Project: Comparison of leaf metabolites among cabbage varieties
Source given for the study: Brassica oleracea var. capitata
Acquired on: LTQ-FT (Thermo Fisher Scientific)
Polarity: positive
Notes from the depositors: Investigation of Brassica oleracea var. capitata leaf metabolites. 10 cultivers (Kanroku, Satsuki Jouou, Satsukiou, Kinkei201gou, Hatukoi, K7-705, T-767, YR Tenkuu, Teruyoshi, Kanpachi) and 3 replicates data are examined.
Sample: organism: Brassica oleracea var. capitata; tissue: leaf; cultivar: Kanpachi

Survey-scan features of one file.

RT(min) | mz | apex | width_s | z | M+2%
24.63 | 223.527 | 1.0e4 | 51 | - | -
24.66 | 1102.621 | 8.0e3 | 22 | - | -
24.71 | 380.038 | 9.6e3 | 21 | - | -
24.75 | 266.232 | 4.1e4 | 20 | - | -
24.75 | 382.029 | 1.8e4 | 17 | - | -
24.75 | 1118.763 | 1.0e4 | 39 | - | -
24.78 | 812.417 | 1.3e4 | 22 | - | -
24.81 | 391.284 | 9.6e3 | 33 | - | -
24.81 | 611.263 | 8.3e3 | 11 | - | -
24.85 | 1119.654 | 1.0e4 | 13 | 1 | -
24.85 | 1132.738 | 8.8e3 | 11 | - | -
24.85 | 810.954 | 8.3e3 | 33 | - | -
24.88 | 540.604 | 8.9e3 | 50 | - | -
24.93 | 470.357 | 2.8e4 | 178 | - | -
24.93 | 493.116 | 1.5e4 | 24 | - | -
24.93 | 810.347 | 5.8e3 | 24 | - | -
24.97 | 625.163 | 3.2e4 | 8 | - | -
24.97 | 142.097 | 1.3e4 | 13 | - | -
24.97 | 198.185 | 9.5e3 | 23 | - | -
24.97 | 278.045 | 6.6e3 | 19 | - | -
25.00 | 528.179 | 2.9e4 | 10 | - | -
25.03 | 223.528 | 1.3e4 | 36 | - | -
25.07 | 379.044 | 7.8e3 | 42 | - | -
25.10 | 382.029 | 2.0e4 | 18 | - | -
25.10 | 1101.735 | 1.1e4 | 20 | - | -
25.10 | 308.000 | 1.1e4 | 20 | - | -
25.15 | 551.853 | 1.8e4 | 31 | - | -
25.19 | 249.206 | 1.7e4 | 19 | - | -
25.22 | 978.263 | 2.6e4 | 10 | 1 | -
25.22 | 495.113 | 1.5e4 | 27 | - | -
25.22 | 198.185 | 1.3e4 | 40 | - | -
25.22 | 142.097 | 1.2e4 | 23 | - | -
25.25 | 978.297 | 1.6e4 | 10 | - | -
25.29 | 381.035 | 2.8e4 | 52 | - | -
25.29 | 199.029 | 1.7e4 | 50 | - | -
25.29 | 224.186 | 1.7e4 | 23 | - | -
25.29 | 309.997 | 1.0e4 | 16 | - | -
25.29 | 239.212 | 9.4e3 | 42 | - | -
25.29 | 241.074 | 8.3e3 | 34 | - | -
25.29 | 978.378 | 7.4e3 | 13 | - | -
25.32 | 376.043 | 4.2e4 | 15 | 1 | -
25.32 | 811.902 | 1.4e4 | 91 | - | -
25.32 | 266.235 | 6.8e3 | 20 | - | -
25.32 | 611.264 | 6.4e3 | 9 | - | -
25.41 | 381.036 | 2.2e4 | 16 | - | -
25.41 | 224.185 | 1.7e4 | 39 | - | -
25.41 | 223.524 | 9.0e3 | 13 | - | -
25.41 | 143.118 | 7.4e3 | 54 | - | -
25.44 | 1118.764 | 1.0e4 | 11 | - | -
25.47 | 810.955 | 8.6e3 | 96 | - | -
25.51 | 309.997 | 1.1e4 | 13 | - | -
25.51 | 376.020 | 5.1e3 | 29 | - | -
25.54 | 1147.757 | 1.5e4 | 29 | - | -
25.54 | 834.407 | 1.0e4 | 22 | - | -
25.60 | 378.039 | 4.6e4 | 74 | - | -
25.60 | 195.087 | 7.9e3 | 44 | - | -
25.63 | 459.306 | 2.7e4 | 8 | - | -
25.63 | 1132.737 | 8.0e3 | 31 | - | -
25.63 | 810.849 | 5.4e3 | 11 | - | -
25.63 | 640.286 | 4.9e3 | 10 | - | -
25.66 | 376.042 | 4.0e4 | 35 | - | -
25.66 | 1120.647 | 5.6e3 | 22 | - | -
25.66 | 378.016 | 5.1e3 | 13 | - | -
25.70 | 249.206 | 1.9e4 | 24 | - | -
25.77 | 540.928 | 8.3e3 | 32 | - | -
25.82 | 834.407 | 9.9e3 | 25 | - | -
25.82 | 540.604 | 9.1e3 | 21 | - | -
25.88 | 381.035 | 2.7e4 | 18 | - | -
25.88 | 382.029 | 2.2e4 | 71 | - | -
25.88 | 1102.618 | 9.8e3 | 15 | - | -
25.92 | 610.274 | 2.1e4 | 138 | - | -
25.92 | 1123.600 | 9.4e3 | 134 | - | -
25.98 | 607.264 | 3.1e4 | 8 | - | -
25.98 | 306.096 | 2.4e4 | 6 | - | -
25.98 | 1104.705 | 9.6e3 | 61 | - | -
26.03 | 610.305 | 1.0e4 | 116 | - | -
26.03 | 811.439 | 8.9e3 | 85 | - | -
26.03 | 378.017 | 6.0e3 | 20 | - | -
26.06 | 306.097 | 3.1e4 | 15 | - | -
26.06 | 381.027 | 4.4e3 | 10 | - | -
26.09 | 249.206 | 1.5e4 | 12 | - | -
26.12 | 376.021 | 6.3e3 | 15 | - | -
26.15 | 493.117 | 1.8e4 | 65 | - | -
26.15 | 142.097 | 1.1e4 | 58 | - | -
26.15 | 306.090 | 7.3e3 | 10 | - | -
26.15 | 640.285 | 5.9e3 | 15 | - | -
26.19 | 611.216 | 9.0e3 | 23 | - | -
26.22 | 626.279 | 7.8e3 | 27 | - | -
26.27 | 198.185 | 1.1e4 | 48 | - | -
26.27 | 199.029 | 9.6e3 | 32 | - | -
26.27 | 360.150 | 5.7e3 | 9 | - | -
26.31 | 249.206 | 1.3e4 | 20 | - | -
26.31 | 810.452 | 1.0e4 | 333 | - | -
26.34 | 811.878 | 8.3e3 | 123 | - | -
26.34 | 611.264 | 8.0e3 | 35 | - | -
26.38 | 540.593 | 8.6e3 | 103 | - | -
26.41 | 381.035 | 3.2e4 | 32 | - | -
26.41 | 309.997 | 1.5e4 | 86 | - | -
26.41 | 540.604 | 8.2e3 | 36 | - | -
26.44 | 224.185 | 4.7e4 | 11 | - | -
26.44 | 470.357 | 2.4e4 | 15 | - | -
26.44 | 382.029 | 1.6e4 | 9 | - | -
26.44 | 1118.764 | 1.1e4 | 62 | - | -
26.44 | 1133.742 | 9.8e3 | 29 | - | -
26.50 | 207.159 | 1.5e4 | 13 | - | -
26.50 | 469.347 | 7.9e3 | 33 | - | -
26.53 | 818.396 | 7.9e3 | 34 | - | -
26.56 | 528.179 | 3.7e4 | 8 | - | -
26.56 | 625.163 | 3.1e4 | 10 | - | -
26.56 | 1123.597 | 1.2e4 | 23 | - | -
26.60 | 551.852 | 1.7e4 | 44 | - | -
26.60 | 142.097 | 1.2e4 | 44 | - | -
26.63 | 541.613 | 9.2e3 | 18 | - | -
26.67 | 381.035 | 2.8e4 | 9 | - | -
26.67 | 978.322 | 1.4e4 | 9 | - | -
26.67 | 198.185 | 1.2e4 | 40 | - | -
26.67 | 379.044 | 9.0e3 | 13 | - | -
26.72 | 382.029 | 1.8e4 | 16 | - | -
26.72 | 294.264 | 8.8e3 | 23 | - | -
26.79 | 610.274 | 2.2e4 | 59 | - | -
26.79 | 377.032 | 1.6e4 | 252 | - | -
26.79 | 834.407 | 1.3e4 | 23 | - | -
26.79 | 235.173 | 6.1e3 | 66 | - | -
26.79 | 551.330 | 5.7e3 | 22 | - | -
26.82 | 143.118 | 8.4e3 | 18 | - | -
26.82 | 217.040 | 5.5e3 | 8 | - | -
26.86 | 811.903 | 1.4e4 | 33 | - | -
26.86 | 199.029 | 1.0e4 | 30 | - | -
26.86 | 657.264 | 9.4e3 | 30 | - | -
26.86 | 195.087 | 8.3e3 | 51 | - | -
26.89 | 381.035 | 3.0e4 | 21 | - | -
26.89 | 377.047 | 9.1e3 | 33 | - | -
26.89 | 1101.764 | 7.3e3 | 18 | - | -
26.94 | 224.185 | 2.0e4 | 28 | - | -
26.94 | 308.000 | 1.6e4 | 88 | - | -
26.94 | 1104.703 | 7.8e3 | 13 | - | -
26.97 | 944.381 | 2.2e4 | 11 | - | -
26.97 | 818.395 | 6.8e3 | 38 | - | -
27.00 | 379.045 | 7.7e3 | 26 | - | -
27.04 | 811.401 | 3.0e4 | 17 | - | -
27.07 | 143.118 | 8.8e3 | 15 | - | -
27.11 | 1118.765 | 1.0e4 | 26 | - | -
27.11 | 541.275 | 8.3e3 | 18 | - | -
27.16 | 381.035 | 3.0e4 | 13 | - | -
27.16 | 470.357 | 2.7e4 | 33 | - | -
27.16 | 540.928 | 5.8e3 | 9 | - | -
27.19 | 391.284 | 1.0e4 | 53 | - | -
27.19 | 1123.720 | 8.5e3 | 34 | - | -
27.26 | 541.280 | 2.2e4 | 57 | - | -
27.26 | 199.029 | 1.2e4 | 21 | - | -
27.29 | 308.000 | 1.5e4 | 11 | - | -
27.29 | 1102.622 | 1.1e4 | 15 | - | -
27.29 | 1119.767 | 7.4e3 | 40 | - | -
27.29 | 551.330 | 5.5e3 | 11 | - | -
27.33 | 249.206 | 1.8e4 | 29 | - | -
27.33 | 224.185 | 1.6e4 | 27 | - | -
27.33 | 493.116 | 1.3e4 | 135 | - | -
27.33 | 378.017 | 6.7e3 | 27 | - | -
27.38 | 143.118 | 5.6e3 | 16 | - | -
27.41 | 239.212 | 7.6e3 | 32 | - | -
27.45 | 726.326 | 7.0e3 | 40 | - | -
27.48 | 308.000 | 1.6e4 | 20 | - | -
27.48 | 199.029 | 1.1e4 | 44 | - | -
27.48 | 612.288 | 9.1e3 | 27 | - | -
27.52 | 380.036 | 1.5e4 | 21 | - | -
27.52 | 241.074 | 1.2e4 | 58 | - | -
27.60 | 1147.756 | 1.4e4 | 89 | - | -
27.64 | 378.018 | 7.1e3 | 36 | - | -
27.64 | 376.053 | 3.9e3 | 17 | - | -
27.71 | 382.029 | 2.1e4 | 23 | - | -
27.71 | 142.097 | 1.3e4 | 27 | - | -
27.71 | 540.623 | 5.4e3 | 13 | - | -
27.74 | 1124.600 | 9.2e3 | 76 | - | -
27.74 | 811.879 | 6.2e3 | 33 | - | -
27.82 | 378.039 | 4.8e4 | 85 | - | -
27.82 | 818.394 | 7.1e3 | 20 | - | -
27.86 | 249.206 | 1.7e4 | 18 | - | -
27.86 | 834.407 | 9.0e3 | 40 | - | -
27.89 | 224.185 | 1.6e4 | 45 | - | -
27.89 | 833.519 | 9.9e3 | 27 | - | -
27.89 | 611.301 | 5.3e3 | 13 | - | -
27.89 | 381.024 | 4.7e3 | 31 | - | -
27.93 | 381.035 | 3.1e4 | 31 | - | -
27.93 | 198.185 | 1.4e4 | 36 | - | -
27.93 | 811.901 | 1.3e4 | 44 | - | -
27.96 | 142.097 | 1.2e4 | 27 | - | -
27.96 | 810.955 | 8.1e3 | 80 | - | -
28.00 | 382.029 | 2.5e4 | 9 | - | -
28.00 | 241.074 | 1.3e4 | 15 | - | -
28.00 | 1133.741 | 8.5e3 | 40 | - | -
28.05 | 810.436 | 1.9e4 | 245 | - | -
28.05 | 469.347 | 7.2e3 | 29 | - | -
28.08 | 249.206 | 1.5e4 | 22 | - | -
28.08 | 1147.757 | 9.5e3 | 19 | - | -
28.11 | 380.037 | 1.4e4 | 76 | - | -
28.11 | 324.207 | 8.4e3 | 46 | - | -
28.15 | 608.267 | 1.1e4 | 24 | - | -
28.18 | 382.029 | 2.4e4 | 21 | - | -
28.18 | 610.273 | 2.1e4 | 53 | - | -
28.18 | 391.284 | 8.5e3 | 22 | - | -
28.27 | 726.359 | 4.6e4 | 115 | - | -
28.27 | 309.997 | 1.5e4 | 45 | - | -
28.30 | 1141.657 | 7.9e3 | 19 | - | -
28.34 | 381.035 | 2.8e4 | 36 | - | -
28.37 | 551.351 | 2.1e4 | 19 | - | -
28.37 | 199.029 | 1.4e4 | 77 | - | -
28.37 | 1104.705 | 9.3e3 | 59 | - | -
28.37 | 611.275 | 6.4e3 | 15 | - | -
28.40 | 541.281 | 2.6e4 | 53 | - | -
28.40 | 142.097 | 9.8e3 | 24 | - | -
28.40 | 609.234 | 7.5e3 | 70 | - | -
28.40 | 378.017 | 6.8e3 | 15 | - | -
28.44 | 223.513 | 1.3e4 | 15 | - | -
28.44 | 811.438 | 1.2e4 | 36 | - | -
28.44 | 1102.622 | 1.1e4 | 72 | - | -
28.44 | 267.236 | 8.5e3 | 13 | - | -
28.44 | 1123.718 | 7.7e3 | 15 | - | -
28.49 | 224.185 | 1.9e4 | 26 | - | -
28.49 | 249.206 | 1.8e4 | 11 | - | -
28.52 | 378.039 | 4.5e4 | 40 | - | -
28.52 | 726.327 | 7.8e3 | 26 | - | -
28.52 | 611.263 | 7.2e3 | 36 | - | -
28.59 | 1147.759 | 9.1e3 | 9 | - | -
28.62 | 315.092 | 7.1e3 | 31 | - | -
28.66 | 811.919 | 3.5e4 | 333 | - | -
28.66 | 241.074 | 1.5e4 | 70 | - | -
28.66 | 249.206 | 1.4e4 | 13 | - | -
28.66 | 143.118 | 1.2e4 | 79 | - | -
28.66 | 391.284 | 8.8e3 | 35 | - | -
28.66 | 540.604 | 8.5e3 | 20 | - | -
28.71 | 266.232 | 3.8e4 | 13 | - | -
28.71 | 1141.660 | 8.1e3 | 9 | - | -
28.71 | 1120.650 | 7.3e3 | 15 | - | -
28.74 | 382.029 | 2.1e4 | 22 | - | -
28.78 | 541.281 | 2.5e4 | 37 | - | -
28.78 | 198.185 | 9.7e3 | 18 | - | -
28.78 | 540.593 | 9.4e3 | 44 | - | -
28.78 | 559.341 | 6.4e3 | 30 | - | -
28.81 | 381.035 | 2.9e4 | 8 | - | -
28.84 | 308.000 | 2.0e4 | 33 | - | -
28.88 | 142.097 | 1.0e4 | 42 | - | -
28.93 | 551.853 | 1.7e4 | 103 | - | -
28.96 | 249.206 | 1.8e4 | 20 | - | -
28.96 | 217.040 | 7.0e3 | 22 | - | -
28.99 | 540.622 | 5.2e3 | 22 | - | -
28.99 | 611.263 | 5.1e3 | 18 | - | -
29.03 | 239.212 | 9.8e3 | 86 | - | -
29.06 | 1101.764 | 6.6e3 | 26 | - | -
29.09 | 198.185 | 1.4e4 | 26 | - | -
29.09 | 540.927 | 8.7e3 | 41 | - | -
29.14 | 377.047 | 1.0e4 | 19 | - | -
29.18 | 811.456 | 5.1e3 | 9 | - | -
29.21 | 579.269 | 9.3e3 | 43 | - | -
29.25 | 224.185 | 1.7e4 | 33 | - | -
29.28 | 266.232 | 4.9e4 | 47 | - | -
29.28 | 249.206 | 1.8e4 | 17 | - | -
29.28 | 1104.706 | 9.8e3 | 26 | - | -
29.32 | 376.042 | 4.6e4 | 208 | - | -
29.32 | 382.029 | 2.1e4 | 13 | - | -
29.37 | 308.000 | 1.4e4 | 29 | - | -
29.37 | 379.043 | 1.2e4 | 37 | - | -
29.40 | 381.035 | 3.1e4 | 24 | - | -
29.40 | 1147.756 | 1.1e4 | 26 | - | -
29.40 | 142.097 | 1.0e4 | 28 | - | -
29.43 | 382.029 | 2.1e4 | 8 | - | -
29.43 | 378.017 | 5.5e3 | 66 | - | -
29.47 | 1121.730 | 1.7e4 | 111 | - | -
29.50 | 224.185 | 1.6e4 | 13 | - | -
29.50 | 241.074 | 1.4e4 | 56 | - | -
29.50 | 379.029 | 1.3e4 | 39 | - | -
29.53 | 1124.599 | 9.1e3 | 56 | - | -
29.58 | 309.997 | 1.5e4 | 68 | - | -
29.58 | 1120.651 | 5.9e3 | 32 | - | -
29.62 | 843.454 | 1.0e4 | 21 | - | -
29.65 | 382.029 | 2.2e4 | 33 | - | -
29.65 | 249.206 | 1.9e4 | 22 | - | -
29.65 | 1118.794 | 6.9e3 | 19 | - | -
29.68 | 224.185 | 1.7e4 | 13 | - | -
29.68 | 425.266 | 1.0e4 | 75 | - | -
29.68 | 540.938 | 6.9e3 | 19 | - | -
29.72 | 1147.757 | 1.2e4 | 21 | - | -
29.72 | 267.236 | 8.6e3 | 35 | - | -
29.72 | 378.048 | 4.5e3 | 15 | - | -
29.75 | 611.263 | 6.7e3 | 31 | - | -
29.80 | 541.280 | 1.8e4 | 19 | - | -
29.84 | 308.000 | 1.8e4 | 17 | - | -
29.84 | 249.206 | 1.6e4 | 23 | - | -
29.84 | 1104.702 | 1.0e4 | 24 | - | -
29.87 | 376.021 | 7.6e3 | 67 | - | -
29.97 | 308.000 | 1.5e4 | 37 | - | -
29.97 | 551.328 | 4.8e3 | 17 | - | -
30.02 | 834.909 | 9.8e3 | 40 | - | -
30.02 | 377.046 | 9.4e3 | 28 | - | -
30.02 | 540.937 | 9.1e3 | 15 | - | -
30.02 | 1119.766 | 8.1e3 | 104 | - | -
30.02 | 249.202 | 5.2e3 | 13 | - | -
30.05 | 224.185 | 2.0e4 | 58 | - | -
30.05 | 608.267 | 1.2e4 | 35 | - | -
30.09 | 541.281 | 2.7e4 | 15 | - | -
30.09 | 381.035 | 2.7e4 | 8 | - | -
30.12 | 610.305 | 1.2e4 | 103 | - | -
30.12 | 391.284 | 7.3e3 | 18 | - | -
30.16 | 818.412 | 2.3e4 | 39 | - | -
30.16 | 378.017 | 5.6e3 | 26 | - | -
30.19 | 469.339 | 1.1e4 | 147 | - | -
30.19 | 239.212 | 9.7e3 | 22 | - | -
30.19 | 811.877 | 9.1e3 | 53 | - | -
30.24 | 468.176 | 1.6e4 | 11 | - | -
30.24 | 609.235 | 6.7e3 | 28 | - | -
30.27 | 843.454 | 8.7e3 | 39 | - | -
30.27 | 811.439 | 7.7e3 | 43 | - | -
30.31 | 249.206 | 1.6e4 | 16 | - | -
30.31 | 142.097 | 1.3e4 | 15 | - | -
30.31 | 1101.736 | 1.2e4 | 22 | - | -
30.34 | 376.042 | 4.9e4 | 86 | - | -
30.34 | 381.035 | 3.0e4 | 33 | - | -
30.34 | 612.208 | 2.1e4 | 169 | - | -
30.41 | 380.038 | 1.4e4 | 13 | - | -
30.41 | 223.511 | 1.0e4 | 41 | - | -
30.49 | 610.296 | 1.7e4 | 22 | - | -
30.49 | 493.117 | 1.7e4 | 20 | - | -
30.49 | 309.997 | 1.5e4 | 79 | - | -
30.53 | 812.417 | 1.3e4 | 56 | - | -
30.59 | 378.017 | 7.7e3 | 13 | - | -
30.67 | 611.273 | 7.1e3 | 15 | - | -
30.70 | 1123.718 | 1.1e4 | 71 | - | -
30.70 | 1147.756 | 8.2e3 | 17 | - | -
30.70 | 612.289 | 7.9e3 | 61 | - | -
30.77 | 608.267 | 1.3e4 | 18 | - | -
30.77 | 198.185 | 1.1e4 | 79 | - | -
30.77 | 235.173 | 7.9e3 | 10 | - | -
30.80 | 382.029 | 2.4e4 | 32 | - | -
30.80 | 143.118 | 7.6e3 | 22 | - | -
30.83 | 435.155 | 2.5e4 | 9 | - | -
30.87 | 224.185 | 1.2e4 | 10 | - | -
30.87 | 381.026 | 8.1e3 | 40 | - | -
30.92 | 1141.654 | 9.6e3 | 20 | - | -
30.97 | 1119.648 | 1.7e4 | 72 | - | -
30.97 | 142.097 | 1.1e4 | 26 | - | -
31.03 | 244.189 | 1.6e4 | 12 | - | -
31.03 | 551.330 | 6.2e3 | 35 | - | -
31.09 | 1118.793 | 6.8e3 | 20 | - | -
31.12 | 465.165 | 1.9e4 | 11 | - | -
31.12 | 224.185 | 1.7e4 | 14 | - | -
31.12 | 811.902 | 1.3e4 | 13 | - | -
31.16 | 810.874 | 4.4e4 | 1204 | 1 | -
31.16 | 382.029 | 2.1e4 | 11 | - | -
31.16 | 810.938 | 1.7e4 | 74 | - | -
31.16 | 540.927 | 9.9e3 | 60 | - | -
31.16 | 377.046 | 8.3e3 | 35 | - | -
31.16 | 609.234 | 7.7e3 | 41 | - | -
31.20 | 1133.741 | 1.3e4 | 73 | - | -
31.20 | 810.340 | 4.7e3 | 16 | - | -
31.24 | 470.356 | 2.2e4 | 9 | - | -
31.24 | 142.097 | 1.2e4 | 32 | - | -
31.24 | 199.030 | 8.3e3 | 11 | - | -
31.30 | 540.604 | 1.1e4 | 32 | - | -
31.30 | 223.505 | 8.6e3 | 16 | - | -
31.34 | 495.113 | 2.0e4 | 46 | - | -
31.34 | 241.074 | 1.3e4 | 20 | - | -
31.34 | 223.510 | 9.1e3 | 17 | - | -
31.37 | 381.035 | 3.1e4 | 28 | - | -
31.40 | 1146.754 | 1.0e4 | 47 | - | -
31.40 | 1123.754 | 8.4e3 | 21 | - | -
31.47 | 1125.608 | 5.8e3 | 12 | - | -
31.50 | 224.185 | 1.8e4 | 26 | - | -
31.50 | 308.000 | 1.7e4 | 12 | - | -
31.50 | 198.185 | 8.4e3 | 10 | - | -
31.53 | 833.517 | 1.1e4 | 42 | - | -
31.53 | 315.092 | 1.0e4 | 18 | - | -
31.56 | 811.439 | 8.8e3 | 35 | - | -
31.60 | 381.035 | 3.4e4 | 39 | - | -
31.60 | 818.913 | 1.9e4 | 40 | - | -
31.60 | 236.185 | 8.9e3 | 14 | - | -
31.60 | 726.389 | 6.5e3 | 20 | - | -
31.63 | 611.287 | 4.8e4 | 1306 | 1 | -
31.63 | 469.338 | 9.7e3 | 45 | - | -
31.63 | 267.236 | 5.6e3 | 16 | - | -
31.66 | 377.038 | 2.6e4 | 634 | - | -
31.66 | 541.281 | 2.4e4 | 99 | - | -
31.66 | 812.419 | 1.4e4 | 67 | - | -
31.70 | 224.185 | 1.9e4 | 16 | - | -
31.70 | 249.206 | 1.8e4 | 27 | - | -
31.70 | 380.038 | 1.5e4 | 39 | - | -
31.76 | 223.504 | 1.0e4 | 33 | - | -
31.76 | 324.207 | 6.1e3 | 10 | - | -
31.79 | 308.000 | 2.0e4 | 16 | - | -
31.83 | 199.029 | 9.8e3 | 31 | - | -
31.86 | 843.453 | 1.1e4 | 43 | - | -
31.89 | 382.029 | 2.4e4 | 37 | - | -
31.89 | 469.347 | 9.4e3 | 24 | - | -
31.92 | 376.042 | 4.7e4 | 83 | - | -
31.92 | 810.955 | 8.4e3 | 233 | - | -
31.96 | 142.097 | 1.2e4 | 48 | - | -
31.96 | 611.262 | 6.5e3 | 16 | - | -
31.99 | 495.113 | 1.8e4 | 24 | - | -
31.99 | 611.277 | 1.0e4 | 14 | - | -
32.09 | 435.155 | 2.6e4 | 10 | - | -
32.09 | 378.017 | 8.1e3 | 67 | - | -
32.12 | 452.181 | 1.9e4 | 8 | - | -
